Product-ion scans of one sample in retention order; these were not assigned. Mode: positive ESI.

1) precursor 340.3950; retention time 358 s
[
82.985 0.06
106.068 0.05
189.065 0.06
202.077 0.05
219.178 0.05
229.073 0.06
240.232 0.06
257.106 0.05
258.160 0.05
340.394 1.00
]

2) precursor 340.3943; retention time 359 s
[
167.038 0.07
176.071 0.06
187.063 0.08
201.127 0.07
214.084 0.09
215.111 0.09
221.145 0.07
229.102 0.07
258.140 0.07
340.393 1.00
]

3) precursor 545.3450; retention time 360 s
[
86.096 0.91
105.066 0.89
242.143 0.64
249.075 0.73
268.166 0.64
270.182 0.78
288.195 1.00
290.200 0.64
509.314 0.80
528.465 0.78
]

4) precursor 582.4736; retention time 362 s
[
84.083 0.10
160.069 0.12
296.201 0.13
311.294 0.29
368.352 1.00
369.356 0.29
385.218 0.09
394.364 0.13
411.232 0.09
435.309 0.14
]

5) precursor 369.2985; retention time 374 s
[
75.050 0.15
86.096 0.13
103.025 0.15
214.112 0.12
268.259 0.11
317.200 0.33
324.148 0.11
366.400 0.11
367.254 0.14
369.295 1.00
]

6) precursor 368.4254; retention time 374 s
[
125.095 0.01
240.025 0.02
249.176 0.02
267.877 0.02
299.190 0.01
317.206 0.02
318.220 0.01
351.295 0.02
366.414 0.01
368.424 1.00
]

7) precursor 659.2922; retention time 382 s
[
177.104 0.09
259.123 0.06
286.131 0.08
314.218 0.08
344.199 0.07
357.173 0.06
393.075 0.06
449.131 0.07
595.180 0.06
659.289 1.00
]

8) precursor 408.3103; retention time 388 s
[
81.022 0.12
94.025 0.21
123.064 0.14
178.119 0.34
192.130 0.15
206.142 0.13
250.176 1.00
251.182 0.57
266.172 0.42
315.236 0.14
]

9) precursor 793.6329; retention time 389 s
[
150.088 0.08
178.121 0.06
220.171 0.09
221.175 1.00
222.178 0.15
250.177 0.89
251.177 0.21
266.173 0.28
362.304 0.10
406.315 0.07
]

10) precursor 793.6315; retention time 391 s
[
150.093 0.13
164.102 0.15
220.173 0.21
221.177 0.89
222.174 0.22
248.158 0.27
249.172 0.16
250.177 1.00
266.171 0.25
362.304 0.17
]

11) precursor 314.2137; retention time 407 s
[
146.068 0.37
172.078 0.25
174.050 0.41
175.062 1.00
176.065 0.57
186.053 0.61
187.059 0.23
188.066 0.73
312.188 0.30
312.332 0.23
]

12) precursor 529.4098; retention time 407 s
[
121.064 0.08
135.119 0.05
205.133 0.05
275.155 0.09
276.150 0.06
286.164 0.13
508.506 0.05
511.385 0.05
527.319 0.05
529.405 1.00
]

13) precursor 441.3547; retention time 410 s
[
119.088 0.09
158.084 0.07
183.143 0.06
260.161 0.08
311.085 0.09
353.676 0.08
395.278 0.08
438.337 0.11
439.307 0.14
441.353 1.00
]

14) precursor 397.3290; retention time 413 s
[
187.063 0.06
256.136 0.06
300.198 0.05
394.365 0.06
395.293 0.12
397.327 1.00
]

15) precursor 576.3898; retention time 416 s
[
144.079 0.09
186.166 0.08
242.183 0.09
288.181 0.09
318.163 0.09
408.747 0.11
549.459 0.09
573.412 0.10
574.709 0.10
576.384 1.00
]

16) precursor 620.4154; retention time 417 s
[
175.091 0.11
207.110 0.13
210.176 0.10
221.145 0.11
227.128 0.16
288.195 0.10
397.321 0.10
613.340 0.11
617.469 0.13
620.417 1.00
]

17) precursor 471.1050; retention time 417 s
[
116.054 0.24
172.114 1.00
217.107 0.11
277.115 0.11
286.040 0.16
295.030 0.10
305.022 0.10
468.441 0.13
469.444 0.18
471.110 0.19
]

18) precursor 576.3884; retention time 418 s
[
89.061 0.08
145.099 0.10
191.104 0.08
202.050 0.07
285.141 0.07
288.195 0.13
318.140 0.08
369.236 0.11
574.427 0.10
576.385 1.00
]

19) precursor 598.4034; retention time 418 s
[
89.059 0.12
166.092 0.09
177.121 0.12
199.098 0.08
260.167 0.08
261.159 0.08
288.206 0.11
443.288 0.09
596.287 0.18
598.402 1.00
]

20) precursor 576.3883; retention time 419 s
[
89.060 0.14
178.055 0.12
327.911 0.11
342.309 0.13
377.202 0.10
410.101 0.15
419.310 0.12
536.019 0.12
573.600 0.15
576.380 1.00
]

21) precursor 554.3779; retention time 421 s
[
89.061 0.10
133.081 0.11
238.221 0.09
272.202 0.09
534.456 0.09
550.631 0.44
551.487 0.10
551.631 0.68
552.630 0.22
554.375 1.00
]

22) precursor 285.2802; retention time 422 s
[
144.079 0.10
146.052 0.12
147.068 0.10
173.078 0.10
174.057 0.08
175.064 0.42
176.058 0.09
186.054 1.00
187.054 0.09
188.070 0.24
]

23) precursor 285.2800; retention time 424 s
[
146.054 0.27
174.055 0.11
175.061 0.51
176.067 0.09
186.055 1.00
187.060 0.13
188.073 0.22
200.073 0.14
202.084 0.18
214.084 0.06
]

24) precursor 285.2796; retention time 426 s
[
133.045 0.06
146.058 0.16
160.082 0.10
175.061 0.44
176.065 0.10
186.055 1.00
187.058 0.12
188.074 0.12
201.077 0.07
214.084 0.07
]

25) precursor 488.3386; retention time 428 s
[
103.076 0.16
260.161 0.14
277.284 0.11
299.304 0.13
332.161 0.10
347.245 0.10
362.228 0.14
451.309 0.10
452.325 0.10
488.344 1.00
]

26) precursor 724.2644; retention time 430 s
[
260.156 0.06
319.140 0.06
359.048 0.05
415.115 0.05
667.199 0.15
668.193 0.06
683.231 1.00
684.235 0.22
685.229 0.29
686.225 0.09
]

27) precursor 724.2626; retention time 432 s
[
359.045 0.05
361.041 0.05
415.103 0.04
433.116 0.07
667.202 0.06
669.187 0.04
683.228 1.00
684.234 0.20
685.226 0.34
686.237 0.08
]

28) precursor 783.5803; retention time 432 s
[
189.015 0.02
260.164 0.01
281.174 0.01
301.138 0.04
393.296 1.00
394.299 0.24
395.301 0.05
413.263 0.55
414.272 0.11
415.272 0.02
]

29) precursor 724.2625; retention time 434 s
[
281.093 0.08
359.031 0.08
415.110 0.09
667.202 0.21
668.199 0.08
669.194 0.13
683.230 1.00
684.229 0.34
685.229 0.45
686.234 0.13
]

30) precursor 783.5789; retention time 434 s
[
260.166 0.06
268.053 0.06
301.135 0.07
371.307 0.06
383.890 0.06
391.313 0.07
393.294 1.00
394.297 0.13
413.266 0.69
414.263 0.11
]

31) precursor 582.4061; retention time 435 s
[
188.075 0.09
205.160 0.09
246.146 0.11
284.161 0.11
286.180 0.10
302.177 0.14
318.207 0.10
579.671 0.09
580.396 0.10
582.399 1.00
]

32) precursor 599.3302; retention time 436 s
[
70.029 0.01
219.172 0.01
260.163 0.13
261.163 0.05
262.167 0.01
286.176 0.02
289.197 0.01
317.230 0.01
506.294 0.01
599.324 1.00
]

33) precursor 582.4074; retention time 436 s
[
69.067 0.58
233.113 0.56
260.163 0.78
309.210 0.86
325.330 0.62
354.086 0.58
465.404 0.53
550.175 0.66
579.380 0.66
579.663 1.00
]

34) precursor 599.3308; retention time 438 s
[
81.068 0.01
260.162 0.03
261.156 0.01
286.177 0.01
298.169 0.01
410.837 0.01
523.302 0.01
596.384 0.01
597.501 0.01
599.326 1.00
]

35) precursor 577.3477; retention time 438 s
[
315.112 0.27
337.096 0.34
393.162 0.77
409.160 0.33
449.221 1.00
450.222 0.30
465.218 0.69
505.281 0.93
521.281 0.21
561.342 0.25
]

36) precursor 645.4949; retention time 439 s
[
260.166 0.09
261.173 0.07
288.190 0.02
295.205 0.02
391.301 0.03
601.339 1.00
602.346 0.69
603.348 0.17
642.373 0.03
645.488 0.78
]

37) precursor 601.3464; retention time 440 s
[
157.099 0.01
202.077 0.01
235.041 0.01
260.166 0.02
261.171 0.02
278.176 0.01
499.548 0.01
590.741 0.01
599.327 0.15
601.343 1.00
]

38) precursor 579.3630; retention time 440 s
[
286.177 0.09
337.097 0.16
338.099 0.10
371.174 0.10
393.163 0.56
449.223 0.89
450.228 0.31
451.231 0.13
505.284 1.00
506.291 0.21
]

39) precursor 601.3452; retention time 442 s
[
150.132 0.08
175.057 0.07
181.122 0.07
200.071 0.08
231.142 0.07
288.197 0.10
415.320 0.07
505.282 0.08
599.323 0.44
601.339 1.00
]

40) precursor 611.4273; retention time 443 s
[
124.127 0.05
207.220 0.06
216.103 0.10
257.239 0.06
283.267 0.09
332.208 0.05
427.304 0.05
431.235 0.05
609.505 0.08
611.422 1.00
]

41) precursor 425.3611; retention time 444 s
[
135.119 0.04
144.041 0.03
156.110 0.04
157.091 0.03
234.185 0.04
299.205 0.03
409.289 0.03
422.326 0.05
423.326 0.27
425.356 1.00
]

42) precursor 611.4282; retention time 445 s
[
255.230 0.10
283.110 0.10
283.265 0.28
288.195 0.13
316.199 0.10
336.766 0.12
383.230 0.10
596.067 0.10
609.525 0.12
611.425 1.00
]

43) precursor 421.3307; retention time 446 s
[
149.025 0.22
150.017 0.14
254.081 0.16
295.187 0.18
297.181 0.12
393.275 0.16
407.293 0.54
408.298 0.15
419.334 0.14
421.332 1.00
]

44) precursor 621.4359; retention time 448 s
[
147.002 0.04
379.237 0.04
399.204 0.04
449.222 0.05
479.287 0.04
495.294 0.10
583.334 0.31
584.347 0.05
619.385 0.06
621.435 1.00
]

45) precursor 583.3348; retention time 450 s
[
147.078 0.04
255.218 0.04
378.044 0.05
385.153 0.04
497.277 0.12
498.281 0.11
539.325 0.07
540.335 0.04
581.506 0.04
583.327 1.00
]

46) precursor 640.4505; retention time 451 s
[
122.097 0.17
255.239 0.08
260.171 0.10
283.267 0.11
311.296 0.17
599.326 0.30
600.334 0.08
637.555 0.14
638.388 0.09
640.445 1.00
]

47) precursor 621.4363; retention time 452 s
[
277.220 0.02
286.179 0.02
295.226 0.02
296.169 0.02
349.237 0.03
495.294 0.11
499.846 0.02
583.312 0.03
619.368 0.02
621.432 1.00
]

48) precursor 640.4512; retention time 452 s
[
123.113 0.07
173.148 0.08
182.118 0.07
204.102 0.08
283.265 0.22
311.294 0.20
391.307 0.09
599.331 0.12
637.541 0.08
640.447 1.00
]

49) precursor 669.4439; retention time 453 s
[
260.166 0.81
274.182 0.35
283.260 1.00
286.181 0.53
311.291 0.41
312.293 0.34
348.906 0.31
410.316 0.27
453.491 0.28
667.556 0.62
]

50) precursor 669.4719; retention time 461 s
[
171.141 0.16
257.116 0.12
260.164 0.59
261.164 0.11
273.212 0.10
283.266 0.24
285.274 0.10
311.297 0.49
612.423 0.13
669.464 1.00
]

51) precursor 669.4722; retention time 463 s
[
102.101 0.08
161.046 0.08
173.151 0.14
246.146 0.09
260.169 0.20
272.192 0.08
283.265 0.11
311.289 0.17
557.465 0.08
669.467 1.00
]

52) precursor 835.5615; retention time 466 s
[
260.169 0.28
274.172 0.08
286.181 0.07
305.054 0.07
453.355 0.07
495.289 0.08
497.270 0.07
667.409 0.07
709.400 0.13
835.555 1.00
]

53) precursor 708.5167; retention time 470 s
[
439.203 0.51
440.194 0.20
495.264 0.54
496.266 0.32
551.323 0.51
552.330 0.18
553.326 0.19
607.385 1.00
663.443 0.63
664.456 0.29
]

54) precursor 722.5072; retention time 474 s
[
383.139 0.14
495.265 0.28
496.261 0.24
551.319 0.45
552.320 0.17
607.388 0.39
608.398 0.11
663.436 0.17
685.431 1.00
686.430 0.11
]

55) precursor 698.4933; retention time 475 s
[
173.140 0.07
255.148 0.07
369.260 0.08
387.259 0.06
439.218 0.06
443.302 0.07
487.329 0.07
496.263 0.05
698.488 1.00
]

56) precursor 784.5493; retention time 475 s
[
122.096 1.00
123.094 0.10
124.088 0.10
169.096 0.04
440.207 0.02
495.276 0.10
496.277 0.02
551.325 0.05
607.383 0.03
663.465 0.02
]

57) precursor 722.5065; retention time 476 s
[
439.206 0.09
440.208 0.15
495.263 0.51
496.278 0.13
551.327 0.23
552.328 0.16
607.389 0.36
608.397 0.15
663.447 0.24
685.434 1.00
]

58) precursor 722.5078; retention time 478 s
[
439.198 0.21
495.264 0.45
496.265 0.06
551.335 0.36
552.331 0.10
607.386 0.28
608.393 0.13
663.459 0.23
685.437 1.00
686.429 0.08
]

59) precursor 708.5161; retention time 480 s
[
383.145 0.20
384.142 0.15
439.204 1.00
495.265 0.95
496.275 0.45
551.329 0.86
552.331 0.45
607.385 0.93
608.393 0.71
663.457 0.30
]

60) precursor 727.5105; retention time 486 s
[
89.037 0.06
180.111 0.06
231.201 0.05
260.169 0.07
261.160 0.06
288.203 0.09
685.438 1.00
686.449 0.54
687.442 0.16
727.502 0.31
]

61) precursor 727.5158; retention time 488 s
[
187.089 0.09
260.160 0.07
288.200 0.07
311.095 0.07
387.220 0.07
550.922 0.06
555.364 0.05
685.436 1.00
686.441 0.32
687.453 0.11
]

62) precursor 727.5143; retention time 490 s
[
122.095 0.19
173.143 0.12
185.124 0.13
186.140 0.12
260.165 0.14
288.205 0.11
679.467 0.13
685.434 0.81
686.443 0.47
727.507 1.00
]

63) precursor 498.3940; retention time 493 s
[
159.095 0.08
186.097 0.08
260.164 1.00
261.162 0.13
288.198 0.16
345.347 0.06
397.181 0.07
419.370 0.08
457.328 0.08
495.541 0.08
]

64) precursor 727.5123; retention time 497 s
[
215.063 0.07
260.160 0.09
261.155 0.06
289.194 0.06
670.424 0.07
685.426 1.00
686.433 0.42
687.438 0.14
688.427 0.07
723.574 0.07
]

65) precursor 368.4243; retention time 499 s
[
218.922 0.09
245.206 0.07
285.301 0.07
324.319 0.10
350.374 0.06
368.419 1.00
]

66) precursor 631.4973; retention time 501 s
[
306.121 0.21
362.186 0.34
418.247 0.67
474.313 1.00
475.318 0.35
476.323 0.10
530.377 0.91
531.374 0.24
586.437 0.61
587.449 0.18
]

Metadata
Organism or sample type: Pseudomonas aeruginosa
Mass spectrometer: microTOF LC
Preparation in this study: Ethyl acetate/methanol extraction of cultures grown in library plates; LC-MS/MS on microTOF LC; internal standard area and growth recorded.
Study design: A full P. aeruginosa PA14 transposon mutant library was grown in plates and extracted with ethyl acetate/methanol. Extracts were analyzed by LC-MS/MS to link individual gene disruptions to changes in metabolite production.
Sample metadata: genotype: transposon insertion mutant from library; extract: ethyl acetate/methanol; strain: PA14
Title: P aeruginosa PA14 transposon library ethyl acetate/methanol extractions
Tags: proteomics
